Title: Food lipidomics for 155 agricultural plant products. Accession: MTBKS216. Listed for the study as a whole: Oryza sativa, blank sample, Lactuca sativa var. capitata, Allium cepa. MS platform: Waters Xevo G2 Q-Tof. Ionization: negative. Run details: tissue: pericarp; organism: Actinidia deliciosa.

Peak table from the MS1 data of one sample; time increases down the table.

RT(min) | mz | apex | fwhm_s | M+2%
4.35 | 1483.067 | 2.0e2 | 4 | -
4.36 | 826.555 | 4.1e2 | 6 | -
4.36 | 840.444 | 3.8e2 | 5 | -
4.37 | 1524.106 | 3.4e2 | 5 | -
4.37 | 841.463 | 1.6e2 | 6 | -
4.37 | 324.713 | 1.4e2 | 7 | -
4.38 | 822.592 | 3.4e2 | 5 | -
4.38 | 867.596 | 3.0e2 | 5 | -
4.38 | 787.626 | 2.1e2 | 7 | -
4.38 | 485.285 | 1.9e2 | 5 | -
4.40 | 786.612 | 5.4e2 | 4 | -
4.40 | 816.575 | 3.8e2 | 3 | -
4.40 | 831.571 | 2.8e2 | 6 | -
4.40 | 106.040 | 2.2e2 | 4 | -
4.41 | 728.526 | 5.6e2 | 4 | 23
4.41 | 591.505 | 2.9e2 | 6 | -
4.41 | 917.607 | 1.5e2 | 6 | -
4.42 | 855.597 | 5.1e2 | 4 | -
4.42 | 698.478 | 4.7e2 | 9 | -
4.42 | 1274.740 | 4.0e2 | 3 | -
4.42 | 981.610 | 1.6e2 | 4 | -
4.42 | 872.586 | 1.6e2 | 6 | -
4.42 | 1412.994 | 2.1e2 | 6 | -
4.42 | 109.044 | 1.8e2 | 5 | -
4.43 | 942.551 | 5.6e2 | 4 | -
4.43 | 880.541 | 3.3e2 | 8 | -
4.43 | 630.368 | 1.2e2 | 2 | -
4.43 | 795.549 | 1.2e2 | 2 | -
4.44 | 818.557 | 5.5e2 | 2 | -
4.44 | 142.041 | 1.4e2 | 3 | -
4.44 | 124.051 | 1.4e2 | 4 | -
4.44 | 868.579 | 1.4e2 | 5 | -
4.45 | 1260.733 | 2.4e2 | 4 | -
4.45 | 897.571 | 3.6e2 | 9 | -
4.45 | 412.391 | 4.0e2 | 1 | -
4.45 | 579.333 | 3.1e2 | 1 | -
4.45 | 1006.639 | 2.4e2 | 4 | -
4.45 | 843.574 | 2.0e2 | 2 | -
4.45 | 320.709 | 1.9e2 | 6 | -
4.45 | 482.426 | 1.5e2 | 3 | -
4.45 | 965.524 | 1.0e2 | 2 | -
4.46 | 691.443 | 5.0e2 | 4 | -
4.46 | 1261.740 | 2.3e2 | 4 | -
4.46 | 142.882 | 1.9e2 | 4 | -
4.46 | 805.576 | 5.6e2 | 8 | -
4.46 | 1041.549 | 2.9e2 | 2 | -
4.46 | 942.567 | 2.7e2 | 4 | -
4.46 | 101.932 | 2.5e2 | 12 | -
4.46 | 992.536 | 1.8e2 | 4 | -
4.47 | 854.581 | 4.7e2 | 4 | -
4.48 | 467.416 | 1.7e2 | 4 | -
4.48 | 136.049 | 1.3e2 | 12 | -
4.48 | 1066.498 | 3.6e2 | 5 | -
4.50 | 1341.901 | 4.3e2 | 3 | -
4.50 | 144.882 | 2.9e2 | 10 | -
4.50 | 595.357 | 1.9e2 | 6 | -
4.51 | 519.396 | 3.6e2 | 5 | -
4.53 | 815.571 | 5.4e2 | 5 | -
4.53 | 518.387 | 5.2e2 | 3 | -
4.53 | 469.343 | 3.6e2 | 3 | -
4.53 | 594.211 | 2.2e2 | 3 | -
4.54 | 855.596 | 1.8e2 | 6 | -
4.55 | 670.464 | 5.2e2 | 4 | -
4.55 | 692.445 | 3.6e2 | 3 | -
4.55 | 820.560 | 3.3e2 | 4 | -
4.55 | 101.936 | 1.5e2 | 6 | -
4.56 | 769.574 | 4.3e2 | 3 | -
4.58 | 815.556 | 3.7e2 | 2 | -
4.58 | 849.574 | 1.8e2 | 3 | -
4.58 | 195.811 | 1.4e2 | 3 | -
4.58 | 124.052 | 1.0e2 | 7 | -
4.59 | 135.016 | 1.3e2 | 2 | -
4.60 | 836.587 | 5.6e2 | 3 | -
4.60 | 842.451 | 3.2e2 | 2 | -
4.60 | 838.589 | 4.7e2 | 3 | -
4.60 | 882.554 | 2.3e2 | 3 | -
4.60 | 768.546 | 1.1e2 | 2 | -
4.61 | 821.552 | 2.3e2 | 3 | -
4.61 | 673.473 | 2.0e2 | 6 | -
4.61 | 869.586 | 1.5e2 | 3 | -
4.62 | 801.571 | 5.0e2 | 3 | -
4.62 | 843.592 | 3.6e2 | 5 | -
4.62 | 898.606 | 3.3e2 | 3 | -
4.62 | 810.527 | 2.4e2 | 6 | -
4.62 | 827.543 | 3.1e2 | 2 | -
4.62 | 848.592 | 3.0e2 | 3 | -
4.62 | 459.384 | 1.5e2 | 2 | -
4.63 | 467.407 | 3.6e2 | 4 | -
4.63 | 144.883 | 2.8e2 | 5 | -
4.63 | 182.834 | 2.1e2 | 4 | -
4.63 | 187.941 | 1.5e2 | 2 | -
4.63 | 945.571 | 1.4e2 | 2 | -
4.63 | 1528.139 | 1.4e2 | 3 | -
4.63 | 802.560 | 5.0e2 | 3 | -
4.63 | 838.601 | 2.0e2 | 2 | -
4.63 | 823.553 | 1.5e2 | 3 | -
4.64 | 672.473 | 5.3e2 | 7 | -
4.64 | 842.594 | 4.9e2 | 5 | -
4.64 | 815.564 | 1.8e2 | 2 | -
4.64 | 883.558 | 1.6e2 | 5 | -
